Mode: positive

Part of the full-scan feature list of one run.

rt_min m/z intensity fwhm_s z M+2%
4.47 385.836 5.1e0 6 - -
4.49 182.960 2.1e1 7 - -
4.49 128.955 1.9e1 8 - -
4.49 119.960 1.8e1 13 - -
4.49 102.505 1.0e1 6 - -
4.49 185.986 8.9e0 10 - -
4.52 178.989 2.0e1 9 - -
4.52 126.970 1.1e1 4 - -
4.52 291.887 9.1e0 6 - -
4.52 161.974 6.1e0 22 - -
4.54 185.919 9.1e0 6 - -
4.54 241.885 6.1e0 6 - -
4.56 223.988 1.1e1 10 - -
4.56 102.508 1.1e1 5 - -
4.56 382.833 8.1e0 6 - -
4.57 211.430 9.1e0 11 - -
4.57 149.935 7.1e0 16 - -
4.57 386.838 5.1e0 10 - -
4.59 267.902 1.1e1 9 - -
4.59 153.125 6.1e0 12 - -
4.61 185.983 9.1e0 10 - -
4.66 158.003 1.1e1 13 - -
4.68 103.962 8.7e0 7 - -
4.68 128.032 7.1e0 10 - -
4.71 147.950 1.5e1 4 - -
4.73 297.083 1.6e1 27 - -
4.74 302.852 1.5e1 11 - -
4.76 185.988 1.9e1 11 - -
4.78 102.007 7.1e0 6 - -
4.78 153.125 7.1e0 7 - -
4.80 325.102 1.2e1 5 - -
4.80 108.514 1.2e1 14 - -
4.80 153.959 1.2e1 7 - -
4.80 189.122 1.1e1 7 - -
4.81 112.015 1.6e1 21 - -
4.81 109.967 1.2e1 5 - -
4.81 149.930 8.3e0 6 - -
4.91 171.972 1.3e1 9 - -
4.97 488.977 1.7e1 9 - -
4.98 135.971 1.4e1 11 - -
4.98 126.966 1.3e1 19 - -
5.00 147.943 1.6e1 7 - -
5.00 267.901 1.0e1 7 - -
5.02 297.080 1.5e1 11 - -
5.03 295.885 7.3e0 6 - -
5.05 385.827 7.1e0 9 - -
5.07 381.836 5.1e0 7 - -
5.08 103.961 8.9e0 15 - -
5.08 298.078 7.1e0 7 - -
5.10 191.035 1.4e1 6 - -
5.12 118.965 1.0e1 22 - -
5.14 124.960 1.3e1 18 - -
5.14 539.242 9.1e0 8 - -
5.15 300.854 8.1e0 12 - -
5.19 100.958 1.9e1 6 - -
5.19 304.853 1.2e1 15 - -
5.19 108.517 1.0e1 22 - -
5.20 153.128 9.1e0 6 - -
5.20 155.005 8.1e0 9 - -
5.22 126.969 1.2e1 12 - -
5.24 158.003 1.8e1 9 - -
5.24 159.970 1.1e1 12 - -
5.25 109.968 1.2e1 23 - -
5.25 270.866 7.1e0 6 - -
5.25 174.955 5.1e0 12 - -
5.27 153.957 1.6e1 10 - -
5.27 481.195 1.0e1 8 - -
5.27 189.927 7.1e0 8 - -
5.27 662.273 7.1e0 7 - -
5.27 807.270 6.1e0 8 - -
5.29 221.087 7.1e0 10 - -
5.31 159.963 1.2e1 13 - -
5.31 181.923 7.1e0 7 - -
5.32 236.168 8.1e0 13 - -
5.36 155.969 1.0e1 12 - -
5.36 223.068 6.1e0 10 - -
5.37 147.955 9.7e0 5 - -
5.39 182.966 2.1e1 9 - -
5.39 102.506 1.5e1 5 - -
5.39 262.884 5.1e0 11 - -
5.41 156.969 1.8e1 8 - -
5.41 135.972 1.8e1 15 - -
5.41 108.513 7.1e0 6 - -
5.42 272.870 9.1e0 12 - -
5.42 184.925 8.1e0 9 - -
5.44 297.082 1.5e1 19 - -
5.44 112.958 1.4e1 10 - -
5.44 124.957 8.9e0 10 - -
5.44 109.513 7.1e0 10 - -
5.46 118.963 9.4e0 8 - -
5.48 156.974 2.0e1 9 - -
5.48 100.318 4.1e0 8 - -
5.49 225.146 8.1e0 6 - -
5.49 118.945 4.1e0 8 - -
5.49 100.890 3.0e0 5 - -
5.51 119.959 1.8e1 7 - -
5.53 153.959 1.5e1 9 - -
5.53 243.883 1.2e1 17 - -
5.53 153.128 7.1e0 15 - -
5.53 102.012 6.1e0 13 - -
